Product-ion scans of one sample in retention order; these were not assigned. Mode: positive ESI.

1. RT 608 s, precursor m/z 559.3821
mz <- c(87.0453, 107.9672, 134.9994, 170.1282, 206.1088, 218.9276, 298.2177, 346.1686, 393.1389, 508.6585, 521.4299, 546.4015, 557.4426, 559.3785)
intensity <- c(142, 140, 153, 146, 122, 160, 160, 127, 260, 171, 182, 131, 999, 324)

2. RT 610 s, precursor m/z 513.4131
mz <- c(137.0884, 217.0872, 255.0511, 256.2617, 273.2211, 318.7866, 334.8040, 381.8033, 382.8006, 402.3720, 451.1751, 469.3675, 470.3456, 513.4113)
intensity <- c(114, 105, 96, 118, 109, 109, 116, 107, 107, 110, 96, 250, 114, 999)

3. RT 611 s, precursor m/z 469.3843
mz <- c(112.9980, 133.1048, 134.0169, 171.0988, 265.2490, 285.8120, 306.2584, 311.0990, 315.3312, 338.7260, 383.2136, 466.2663, 467.1810, 469.3834)
intensity <- c(68, 59, 56, 59, 96, 63, 59, 72, 62, 66, 70, 76, 61, 999)

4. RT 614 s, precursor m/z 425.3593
mz <- c(48.9918, 118.0639, 124.9702, 135.1194, 136.8626, 158.9935, 189.0076, 189.0704, 292.1586, 311.1486, 379.2205, 402.3437, 420.1769, 425.3552)
intensity <- c(135, 119, 145, 102, 119, 127, 107, 111, 115, 100, 121, 129, 113, 999)

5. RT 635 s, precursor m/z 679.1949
mz <- c(132.1483, 138.9145, 142.9373, 144.9352, 161.1389, 164.9258, 200.1183, 216.9144, 264.8427, 319.0919, 511.2902, 675.9437, 676.9343, 677.4053)
intensity <- c(161, 174, 999, 194, 186, 161, 174, 146, 300, 164, 148, 229, 196, 473)

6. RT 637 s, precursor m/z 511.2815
mz <- c(70.9023, 120.9846, 133.0775, 142.9380, 144.9305, 145.0990, 249.1424, 257.2682, 262.2598, 359.0490, 371.1576, 427.2636, 465.3444, 470.3448)
intensity <- c(96, 103, 93, 999, 131, 105, 95, 96, 103, 95, 105, 93, 122, 103)

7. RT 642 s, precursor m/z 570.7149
mz <- c(151.0982, 164.9201, 166.9229, 176.0671, 221.1328, 284.8152, 300.3080, 313.1750, 313.6958, 343.8014, 363.9891, 368.8101, 501.3985, 512.2821)
intensity <- c(158, 999, 189, 150, 150, 148, 166, 150, 184, 153, 158, 158, 168, 181)

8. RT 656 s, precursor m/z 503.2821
mz <- c(141.0544, 162.9935, 184.8830, 207.0997, 229.0444, 353.2640, 366.9833, 411.3040, 416.2290, 444.3484, 457.2722, 473.4146, 501.3359, 503.2822)
intensity <- c(107, 144, 109, 165, 165, 118, 134, 107, 104, 123, 327, 109, 139, 999)

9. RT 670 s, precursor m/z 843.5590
mz <- c(87.0435, 99.0771, 117.0929, 145.0891, 200.1252, 203.1266, 215.1298, 229.1401, 287.1794, 479.3477, 657.0071, 841.0750, 841.5789, 843.5587)
intensity <- c(292, 199, 177, 199, 137, 201, 149, 153, 195, 145, 139, 320, 159, 999)

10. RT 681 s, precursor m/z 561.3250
mz <- c(107.9650, 132.9857, 160.0353, 226.9495, 282.9763, 288.1561, 302.0051, 507.3492, 516.3105, 523.6190, 531.3712, 559.3781, 559.5171, 561.3232)
intensity <- c(129, 145, 149, 172, 145, 134, 145, 143, 145, 156, 156, 334, 999, 865)

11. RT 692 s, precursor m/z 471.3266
mz <- c(90.0623, 97.0228, 125.0189, 134.0215, 177.0627, 186.0727, 270.9808, 303.1529, 324.1283, 367.9092, 415.2481, 423.2746, 425.2072, 471.3285)
intensity <- c(201, 140, 168, 143, 140, 160, 154, 148, 201, 187, 160, 162, 182, 999)

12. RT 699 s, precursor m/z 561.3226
mz <- c(132.9807, 155.0694, 255.9681, 264.2637, 264.2953, 265.2774, 282.2775, 343.2179, 515.3076, 530.8791, 559.3789, 559.5132, 559.6321, 561.3200)
intensity <- c(116, 106, 112, 199, 120, 146, 125, 129, 296, 146, 999, 803, 114, 940)

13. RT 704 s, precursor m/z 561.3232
mz <- c(90.9760, 133.0126, 158.9613, 177.0673, 190.9738, 204.9903, 264.2672, 265.2701, 282.2731, 471.3260, 515.3176, 559.3732, 559.5150, 561.3237)
intensity <- c(487, 164, 179, 166, 184, 166, 999, 312, 207, 169, 220, 901, 699, 860)

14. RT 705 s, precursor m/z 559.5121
mz <- c(96.9167, 254.9847, 264.2661, 275.1250, 283.2558, 293.8787, 337.1094, 339.0576, 344.7695, 477.7607, 503.2669, 515.3144, 515.3682, 559.5112)
intensity <- c(116, 138, 413, 114, 114, 116, 133, 133, 116, 114, 136, 207, 114, 999)

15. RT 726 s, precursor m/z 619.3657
mz <- c(90.9771, 105.8684, 184.8844, 206.8826, 218.9261, 292.2434, 312.0537, 381.2010, 383.1751, 468.4800, 573.3610, 617.3969, 617.4702, 619.3660)
intensity <- c(164, 169, 230, 162, 159, 154, 179, 169, 291, 184, 179, 152, 238, 999)

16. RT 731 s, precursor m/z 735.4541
mz <- c(101.0630, 226.9464, 235.1360, 235.9078, 288.9040, 290.1589, 336.8102, 368.8579, 461.8844, 487.3859, 533.4153, 691.1042, 695.1602, 735.4575)
intensity <- c(161, 228, 136, 140, 131, 131, 180, 127, 134, 154, 143, 145, 129, 999)

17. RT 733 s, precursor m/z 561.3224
mz <- c(87.0471, 132.9822, 158.9662, 184.8888, 200.8656, 216.2269, 222.1570, 371.1695, 423.2346, 457.2755, 559.3795, 559.5159, 559.6206, 561.3260)
intensity <- c(138, 146, 115, 159, 132, 126, 136, 130, 124, 124, 715, 640, 117, 999)

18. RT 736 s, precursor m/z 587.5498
mz <- c(123.0467, 132.9900, 148.9801, 216.1687, 216.9234, 274.9226, 281.9081, 304.2415, 321.1585, 347.9240, 449.2520, 546.3737, 565.3824, 587.5493)
intensity <- c(152, 160, 146, 165, 261, 170, 178, 165, 146, 165, 152, 178, 152, 999)

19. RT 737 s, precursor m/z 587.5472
mz <- c(132.9881, 142.9378, 177.0206, 188.9529, 230.9772, 310.8330, 322.2347, 328.8736, 352.8051, 359.2037, 371.1716, 386.0836, 565.8827, 587.5456)
intensity <- c(122, 128, 126, 120, 122, 116, 114, 132, 114, 143, 139, 118, 141, 999)

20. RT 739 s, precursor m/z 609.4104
mz <- c(110.0693, 134.0158, 135.0011, 208.8797, 218.9124, 242.2992, 298.9755, 310.3127, 336.8148, 369.2006, 390.9882, 560.3713, 606.5979, 609.4127)
intensity <- c(140, 110, 219, 91, 102, 129, 95, 177, 109, 127, 103, 112, 107, 999)

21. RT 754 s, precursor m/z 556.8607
mz <- c(121.9551, 129.8772, 158.9638, 172.9813, 196.9935, 216.9184, 218.9212, 219.0624, 226.9493, 294.9340, 377.2677, 496.5447, 553.8490, 554.3484)
intensity <- c(451, 451, 777, 493, 500, 465, 825, 479, 999, 465, 465, 465, 479, 493)

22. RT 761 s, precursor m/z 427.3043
mz <- c(90.9755, 134.0201, 147.0122, 188.0451, 201.2133, 226.9489, 242.8566, 256.1296, 303.3038, 357.1500, 368.3275, 369.1978, 421.6841, 427.3051)
intensity <- c(250, 136, 152, 123, 172, 235, 141, 139, 154, 239, 152, 123, 139, 999)

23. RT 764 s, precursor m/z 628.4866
mz <- c(135.0028, 226.9495, 273.0728, 289.0577, 294.0063, 332.6766, 356.9390, 413.7995, 495.2744, 560.5006, 561.5038, 562.4988, 587.9254, 626.5647)
intensity <- c(123, 173, 116, 97, 102, 100, 130, 107, 116, 999, 588, 143, 107, 172)

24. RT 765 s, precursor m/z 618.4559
mz <- c(147.0373, 177.0094, 294.9332, 296.9063, 302.0076, 346.8699, 355.0851, 448.9800, 560.5024, 560.5945, 561.5148, 569.9878, 573.3463, 615.5730)
intensity <- c(401, 341, 323, 449, 365, 323, 335, 377, 999, 497, 502, 389, 544, 520)

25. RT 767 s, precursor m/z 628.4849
mz <- c(134.0167, 148.9794, 163.0009, 240.9057, 286.0335, 305.2084, 315.9665, 325.0769, 396.2770, 490.4720, 560.5012, 560.5622, 561.5026, 563.5098)
intensity <- c(95, 96, 92, 100, 92, 97, 99, 83, 96, 96, 999, 119, 176, 84)

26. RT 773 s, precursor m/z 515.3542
mz <- c(128.9725, 162.9984, 176.0643, 184.8848, 254.8916, 256.2661, 262.9615, 289.1654, 427.2917, 447.1545, 449.3640, 513.4109, 513.5095, 515.3560)
intensity <- c(130, 144, 203, 236, 134, 186, 125, 142, 142, 127, 111, 138, 157, 999)

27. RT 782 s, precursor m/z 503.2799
mz <- c(247.1977, 280.7003, 349.2407, 353.2195, 355.2398, 426.2534, 443.3215, 446.2856, 457.2728, 458.2703, 471.3671, 501.2838, 501.4561, 503.2818)
intensity <- c(122, 118, 122, 122, 113, 96, 120, 134, 313, 110, 101, 139, 118, 999)

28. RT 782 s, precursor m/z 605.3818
mz <- c(90.9758, 143.0209, 151.1079, 203.1256, 378.0173, 419.1259, 470.0043, 504.8717, 537.3954, 537.4707, 538.4003, 540.3922, 603.4026, 603.4675)
intensity <- c(115, 98, 100, 98, 98, 96, 110, 103, 999, 93, 475, 93, 302, 211)

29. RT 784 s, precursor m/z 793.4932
mz <- c(187.9621, 258.1616, 282.0673, 298.0453, 313.1958, 342.1554, 342.2143, 359.1957, 537.3906, 538.4095, 589.3527, 626.3505, 761.5326, 793.4896)
intensity <- c(78, 142, 80, 123, 128, 133, 83, 125, 109, 95, 104, 90, 118, 999)

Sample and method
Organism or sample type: Mus musculus
Acquired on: maXis
Preparation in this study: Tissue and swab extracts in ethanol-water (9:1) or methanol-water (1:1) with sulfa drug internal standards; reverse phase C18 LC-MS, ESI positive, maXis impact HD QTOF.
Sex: female
Genotype: germ free
Method: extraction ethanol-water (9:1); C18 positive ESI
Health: healthy
Extract: ethanol-water (9:1)
Project: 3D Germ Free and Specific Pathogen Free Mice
